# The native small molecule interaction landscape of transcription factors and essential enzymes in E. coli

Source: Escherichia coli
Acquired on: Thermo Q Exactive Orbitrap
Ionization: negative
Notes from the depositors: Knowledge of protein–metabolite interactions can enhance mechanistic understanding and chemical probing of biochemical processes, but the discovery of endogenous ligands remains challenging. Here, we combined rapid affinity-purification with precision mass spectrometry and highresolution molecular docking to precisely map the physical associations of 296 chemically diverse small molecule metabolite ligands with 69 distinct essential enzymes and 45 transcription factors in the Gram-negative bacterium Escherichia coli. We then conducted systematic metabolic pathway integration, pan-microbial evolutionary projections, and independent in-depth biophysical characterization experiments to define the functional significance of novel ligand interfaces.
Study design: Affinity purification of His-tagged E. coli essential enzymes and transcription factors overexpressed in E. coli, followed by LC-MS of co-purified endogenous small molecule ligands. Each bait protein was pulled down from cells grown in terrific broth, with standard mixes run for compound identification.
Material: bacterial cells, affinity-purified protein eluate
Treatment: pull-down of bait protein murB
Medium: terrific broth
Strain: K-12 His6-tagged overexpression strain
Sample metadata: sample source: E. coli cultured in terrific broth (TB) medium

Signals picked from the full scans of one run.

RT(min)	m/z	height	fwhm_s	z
0.93	182.996	3.3e5	5	-
0.93	174.014	3.3e5	5	-
0.93	117.018	3.3e5	10	-
0.93	608.836	2.8e5	4	-
0.93	193.017	2.7e5	6	-
0.93	126.055	1.9e5	12	-
0.93	267.108	1.8e5	6	-
0.93	201.039	1.8e5	5	-
0.93	187.024	1.8e5	6	-
0.93	219.050	1.7e5	6	-
0.93	271.049	1.7e5	5	-
0.93	239.113	1.6e5	9	-
0.93	346.055	1.4e5	6	-
0.95	148.951	1.2e7	7	1
0.95	142.050	9.1e6	8	1
0.95	216.928	7.0e6	5	-
0.95	314.905	5.3e6	6	-
0.95	198.917	3.2e6	5	-
0.95	336.887	3.2e6	4	-
0.95	154.927	3.0e6	5	-
0.95	784.150	2.8e6	6	1
0.95	434.864	2.0e6	5	-
0.95	532.840	1.2e6	4	-
0.95	126.904	1.0e6	7	-
0.95	456.846	1.0e6	4	-
0.95	156.924	9.9e5	5	-
0.95	186.076	9.6e5	8	-
0.95	145.049	9.4e5	7	-
0.95	163.060	6.1e5	7	-
0.95	177.022	5.9e5	6	-
0.95	161.044	5.3e5	8	-
0.95	207.087	4.9e5	7	-
0.95	187.097	4.4e5	8	-
0.95	159.029	4.0e5	7	-
0.95	168.065	3.9e5	8	-
0.95	129.018	3.7e5	8	-
0.95	175.024	3.6e5	6	-
0.95	131.034	3.5e5	8	-
0.95	205.071	3.5e5	7	-
0.95	173.044	3.5e5	7	-
0.95	189.039	3.4e5	7	-
0.95	237.097	3.3e5	7	-
0.95	198.040	3.1e5	6	-
0.95	904.108	3.0e5	5	-
0.95	175.060	2.9e5	7	-
0.95	203.055	2.9e5	6	-
0.95	235.082	2.7e5	7	-
0.95	159.065	2.5e5	14	-
0.95	133.049	2.5e5	8	-
0.95	296.894	2.4e5	4	-
0.95	251.113	2.3e5	7	-
0.95	124.075	2.0e5	7	-
0.95	165.018	2.0e5	10	-
0.95	187.060	1.9e5	7	-
0.95	177.076	1.9e5	8	-
0.95	121.965	1.9e5	5	-
0.95	249.097	1.9e5	6	-
0.95	279.108	1.9e5	6	-
0.95	281.124	1.9e5	7	-
0.95	231.050	1.8e5	6	-
0.95	191.055	1.7e5	7	-
0.95	224.803	1.6e5	6	-
0.95	117.054	1.6e5	9	-
0.95	143.034	1.5e5	11	-
0.95	160.060	1.5e5	10	-
0.95	138.018	1.4e5	8	-
0.95	170.045	1.3e5	6	-
0.97	144.964	3.6e6	7	-
0.97	118.950	2.3e6	6	-
0.97	200.092	2.3e6	6	1
0.97	233.102	2.3e6	7	1
0.97	238.910	1.6e6	6	-
0.97	214.108	1.4e6	5	-
0.97	156.029	1.0e6	6	-
0.97	164.956	9.2e5	6	-
0.97	220.899	8.7e5	4	-
0.97	132.867	8.4e5	6	-
0.97	394.845	7.8e5	4	-
0.97	171.065	5.2e5	6	-
0.97	134.864	5.1e5	6	-
0.97	806.132	4.6e5	5	-
0.97	231.087	2.6e5	8	-
0.97	136.862	2.4e5	6	-
0.97	173.081	2.2e5	8	-
0.97	126.018	2.0e5	6	-
0.97	203.092	1.9e5	7	-
0.97	110.035	1.9e5	7	-
0.97	127.075	1.9e5	6	-
0.97	381.119	1.9e5	5	-
0.97	168.029	1.9e5	6	-
0.97	198.076	1.8e5	5	-
0.97	189.076	1.6e5	7	-
0.97	219.087	1.6e5	7	-
0.97	227.092	1.6e5	7	-
0.97	156.102	1.6e5	5	-
0.97	437.086	1.6e5	6	-
0.97	295.139	1.5e5	9	-
0.97	201.076	1.4e5	9	-
0.97	230.103	1.3e5	5	-
0.99	183.950	2.7e6	6	-
0.99	260.892	2.2e6	5	-
0.99	186.938	1.3e6	6	-
0.99	170.081	1.1e6	8	-
0.99	123.901	9.1e5	8	-
0.99	136.961	8.5e5	6	-
0.99	300.885	8.3e5	4	-
0.99	158.943	6.8e5	7	-
0.99	216.902	5.9e5	5	-
0.99	180.925	5.4e5	5	-
0.99	347.873	4.8e5	4	-
0.99	205.932	4.7e5	5	-
0.99	253.071	4.7e5	7	-
0.99	328.880	4.4e5	4	-
0.99	277.129	4.3e5	7	-
0.99	200.954	4.2e5	6	-
0.99	180.951	3.8e5	5	-
0.99	152.034	3.5e5	6	-
0.99	288.887	3.3e5	5	-
0.99	391.571	3.2e5	7	-
0.99	125.899	3.1e5	6	-
0.99	215.092	2.7e5	9	-
0.99	228.124	2.5e5	8	-
0.99	151.039	2.2e5	11	-
0.99	406.849	2.1e5	5	-
0.99	259.118	1.9e5	8	-
0.99	314.886	1.9e5	5	-
0.99	131.070	1.9e5	11	-
0.99	127.896	1.5e5	8	-
0.99	221.102	1.5e5	20	-
1.01	223.943	1.7e6	7	-
1.01	224.915	1.2e6	31	-
1.01	270.931	1.2e6	5	-
1.01	245.925	1.2e6	6	-
1.01	310.924	1.0e6	6	-
1.01	376.896	9.3e5	6	-
1.01	248.949	8.6e5	5	-
1.01	311.897	7.5e5	6	-
1.01	121.028	7.4e5	13	-
1.01	226.931	7.0e5	6	-
1.01	289.915	6.4e5	6	-
1.01	251.938	6.1e5	5	-
1.01	273.920	5.9e5	5	-
1.01	335.931	5.7e5	5	-
1.01	198.936	5.6e5	32	-
1.01	220.918	5.0e5	8	-
1.01	375.923	4.9e5	4	-
1.01	286.890	4.5e5	19	-
1.01	416.888	4.5e5	5	-
1.01	126.091	4.2e5	8	-
1.01	472.821	3.6e5	5	-
1.01	482.859	3.5e5	5	-
1.01	292.903	3.3e5	7	-
1.01	351.889	3.3e5	7	-
1.01	313.912	3.3e5	6	-
1.01	248.913	3.2e5	6	-
1.01	212.000	2.6e5	5	-
1.01	379.884	2.6e5	5	-
1.01	378.911	2.6e5	5	-
1.01	240.947	2.1e5	9	-
1.01	254.926	2.0e5	5	-
1.03	212.972	2.5e6	11	-
1.03	107.007	1.5e6	9	-
1.03	277.972	1.1e6	8	-
1.03	317.964	9.0e5	8	-
1.03	395.879	7.6e5	12	-
1.03	458.826	7.2e5	23	-
1.03	280.960	6.1e5	8	-
1.03	329.907	5.9e5	11	-
1.03	501.843	4.6e5	9	-
1.03	352.862	4.5e5	21	-
1.03	182.988	4.4e5	13	-
1.03	523.825	4.3e5	9	-
1.03	417.861	3.8e5	15	-
1.03	629.790	3.5e5	10	-
1.03	460.878	3.0e5	6	-
1.03	498.818	2.7e5	21	-
1.03	563.817	2.5e5	6	-
1.03	332.895	2.0e5	21	-
1.03	669.782	2.0e5	7	-
1.03	566.842	1.8e5	5	-
1.03	504.831	1.6e5	18	-
1.03	283.949	1.6e5	6	-
1.05	184.097	7.7e5	11	-
1.05	435.871	3.2e5	13	-
1.05	469.171	2.8e5	7	-
1.05	241.072	2.6e5	9	-
1.05	735.754	2.5e5	9	-
1.05	242.176	2.3e5	8	-
1.05	841.718	2.2e5	7	-
1.05	116.906	2.1e5	7	-
1.05	118.903	2.1e5	7	-
1.05	440.933	1.9e5	6	-
1.05	451.924	1.8e5	5	-
1.05	398.867	1.7e5	20	-
1.05	491.917	1.6e5	6	-
1.05	607.807	1.5e5	7	-
1.05	198.983	1.5e5	9	-
1.07	135.044	9.7e6	9	1
1.07	252.965	3.5e6	9	-
1.07	318.937	3.2e6	9	-
1.07	143.106	1.6e6	9	1
1.07	157.122	1.0e6	12	-
1.07	423.929	9.6e5	8	-
1.07	383.936	7.6e5	8	-
1.07	269.969	5.9e5	9	-
1.07	489.900	5.7e5	7	-
1.07	386.924	4.9e5	8	-
1.07	529.893	4.1e5	7	-
1.07	292.958	4.0e5	9	-
1.07	320.953	4.0e5	8	-
1.07	492.889	4.0e5	8	-
1.07	595.865	3.3e5	7	-
1.07	115.075	3.1e5	14	-
1.07	140.107	2.5e5	8	-
1.07	109.996	2.5e5	7	-
1.07	463.921	2.4e5	6	-
1.07	250.108	2.3e5	7	-
1.07	129.091	2.1e5	27	-
1.07	169.032	2.0e5	6	-
1.07	154.993	2.0e5	10	-
1.07	232.965	1.9e5	12	-
1.07	674.274	1.8e5	8	-
1.07	283.118	1.6e5	7	-
1.07	400.940	1.5e5	5	-
1.07	225.007	1.5e5	12	-
1.07	635.858	1.5e5	5	-
1.07	149.008	1.4e5	53	-
1.09	227.958	5.5e6	10	-
1.09	187.966	4.9e6	12	-
1.09	358.929	3.1e6	8	-
1.09	253.938	3.0e6	10	-
1.09	424.901	2.3e6	8	-
1.09	255.954	1.9e6	9	-
1.09	464.894	1.6e6	8	-
1.09	321.925	1.6e6	9	-
1.09	611.823	1.5e6	8	-
1.09	361.918	1.4e6	9	-
1.09	215.961	1.3e6	10	-
1.09	530.865	1.3e6	8	-
1.09	176.975	1.0e6	9	-
1.09	204.970	9.9e5	18	-
1.09	171.138	8.8e5	18	-
1.09	121.031	8.5e5	13	-
1.09	467.882	8.5e5	8	-
1.09	570.858	8.2e5	8	-
1.09	636.830	6.8e5	7	-
1.09	533.854	6.5e5	8	-
1.09	426.917	6.4e5	8	-
1.09	147.973	6.3e5	11	-
1.09	398.922	6.0e5	8	-
1.09	168.972	5.2e5	26	-
1.09	229.977	4.9e5	9	-
1.09	742.794	4.5e5	6	-
1.09	848.759	4.5e5	6	-
1.09	676.822	4.4e5	6	-
1.09	639.819	4.4e5	7	-
1.09	333.923	4.3e5	10	-
1.09	335.941	4.1e5	10	-
1.09	375.934	3.9e5	8	-
1.09	167.019	3.7e5	14	-
1.09	441.906	3.7e5	8	-
1.09	218.949	3.6e5	14	-
1.09	258.942	3.5e5	12	-
1.09	745.784	3.4e5	8	-
1.09	679.811	3.2e5	7	-
1.09	851.747	3.1e5	8	-
1.09	112.984	3.1e5	16	-
1.09	438.914	3.1e5	7	-
1.09	364.906	3.0e5	13	-
1.09	598.853	2.6e5	7	-
1.09	532.882	2.5e5	7	-
1.09	244.962	2.3e5	15	-
1.09	338.929	2.2e5	10	-
1.09	336.912	2.1e5	13	-
1.09	569.805	2.0e5	12	-
1.09	165.984	1.9e5	8	-
1.09	694.271	1.8e5	10	-
1.09	832.737	1.8e5	5	-
1.09	429.905	1.8e5	6	-
1.09	241.974	1.8e5	5	-
1.09	272.958	1.7e5	12	-
1.09	736.749	1.6e5	10	-
1.09	378.922	1.6e5	10	-
1.09	295.946	1.5e5	8	-
1.09	108.995	1.5e5	14	-
1.09	127.000	1.4e5	15	-
1.11	293.931	8.0e6	10	1
1.11	359.902	7.2e6	9	1
1.11	399.895	5.4e6	9	-
1.11	465.866	3.8e6	9	1
1.11	296.919	2.8e6	15	-
1.11	505.859	2.8e6	8	-
1.11	184.967	2.0e6	31	-
1.11	571.831	1.9e6	8	-
1.11	1036.652	1.8e6	9	1
1.11	427.889	1.3e6	9	-
1.11	823.752	1.1e6	7	-
1.11	677.795	1.1e6	8	-
1.11	802.740	1.1e6	9	-
1.11	717.788	1.0e6	6	-
1.11	783.759	8.9e5	6	-
1.11	574.819	8.0e5	10	-
1.11	310.935	8.0e5	13	-
1.11	950.684	7.9e5	8	-
1.11	646.790	7.6e5	9	-
1.11	1116.637	7.5e5	10	-
1.11	983.670	6.6e5	7	1
1.11	614.813	6.4e5	8	-
1.11	864.716	6.3e5	12	1
1.11	680.785	6.2e5	8	-
1.11	376.906	6.2e5	14	-
1.11	771.256	6.2e5	6	-
1.11	699.772	6.2e5	8	-
1.11	747.739	6.1e5	13	1
1.11	751.259	6.0e5	7	-
1.11	270.942	6.0e5	14	-
1.11	752.754	5.8e5	7	-
1.11	1003.666	5.8e5	9	1
1.11	718.274	5.5e5	7	-
1.11	860.045	5.3e5	7	-
1.11	573.847	5.3e5	8	-
1.11	1142.616	4.9e5	8	-
1.11	889.723	4.8e5	6	-
1.11	698.278	4.7e5	7	-
1.11	150.961	4.7e5	16	-
1.11	1056.648	4.6e5	8	-
1.11	998.674	4.6e5	7	-
1.11	732.091	4.5e5	6	-
1.11	786.749	4.5e5	7	-
1.11	804.241	4.3e5	7	-
1.11	1248.580	4.2e5	6	-
1.11	324.914	4.2e5	12	-
1.11	805.735	4.0e5	6	-
1.11	995.687	4.0e5	6	-
1.11	686.275	4.0e5	10	2
1.11	1089.634	4.0e5	6	-
1.11	944.019	3.8e5	6	-
1.11	824.238	3.6e5	7	-
1.11	979.341	3.5e5	6	3
1.11	683.438	3.5e5	8	3
1.11	1109.630	3.2e5	6	-
1.11	216.968	3.0e5	10	-
1.11	482.871	3.0e5	10	-
1.11	267.951	3.0e5	10	-
1.11	858.718	2.9e5	7	-
1.11	930.202	2.9e5	6	-
1.11	1035.680	2.9e5	7	-
1.11	964.684	2.7e5	7	-
1.11	522.864	2.7e5	10	-
1.11	825.225	2.6e5	9	-
1.11	593.807	2.6e5	10	-
1.11	895.699	2.6e5	7	-
1.11	808.722	2.6e5	10	-
1.11	242.947	2.5e5	10	-
1.11	271.949	2.5e5	8	-
1.11	966.010	2.4e5	7	-
1.11	911.700	2.4e5	6	-
1.11	1195.598	2.4e5	6	-
1.11	910.206	2.4e5	6	-
1.11	749.761	2.4e5	9	-
1.11	1144.631	2.3e5	9	-
1.11	430.878	2.3e5	9	-
1.11	892.703	2.3e5	12	-
1.11	343.896	2.3e5	19	-
1.11	707.768	2.2e5	12	-
1.11	481.899	2.2e5	6	-
1.11	963.187	2.2e5	7	-
1.11	706.777	2.1e5	8	-
1.11	1141.644	2.1e5	6	-
1.11	282.940	2.1e5	10	-
1.11	1076.643	2.1e5	8	-
1.11	302.931	2.1e5	7	-
1.11	1288.572	2.0e5	8	-
1.11	645.295	2.0e5	6	-
1.11	898.204	2.0e5	9	2
1.11	727.256	1.9e5	10	-
1.11	812.739	1.9e5	7	-
1.11	917.698	1.9e5	6	-
1.11	951.186	1.8e5	6	-
1.11	1354.545	1.8e5	7	-
1.11	877.220	1.8e5	5	-
1.11	1049.984	1.8e5	7	-
1.11	855.724	1.7e5	7	-
1.11	293.176	1.6e5	14	-
1.11	1094.609	1.6e5	12	-
1.11	896.038	1.5e5	6	-
1.11	800.761	1.5e5	9	-
1.11	1082.657	1.5e5	7	-
1.11	747.254	1.4e5	7	-
1.11	1226.592	1.4e5	7	-
1.11	337.920	1.4e5	7	-
1.11	119.052	1.3e5	21	-
1.11	833.219	1.3e5	6	-
1.13	824.725	6.1e6	10	1
1.13	718.760	5.0e6	10	1
1.13	930.688	3.9e6	10	1
1.13	665.778	3.1e6	9	1
1.13	190.954	2.9e6	22	-
1.13	652.789	2.7e6	12	1
1.13	685.774	2.6e6	9	1
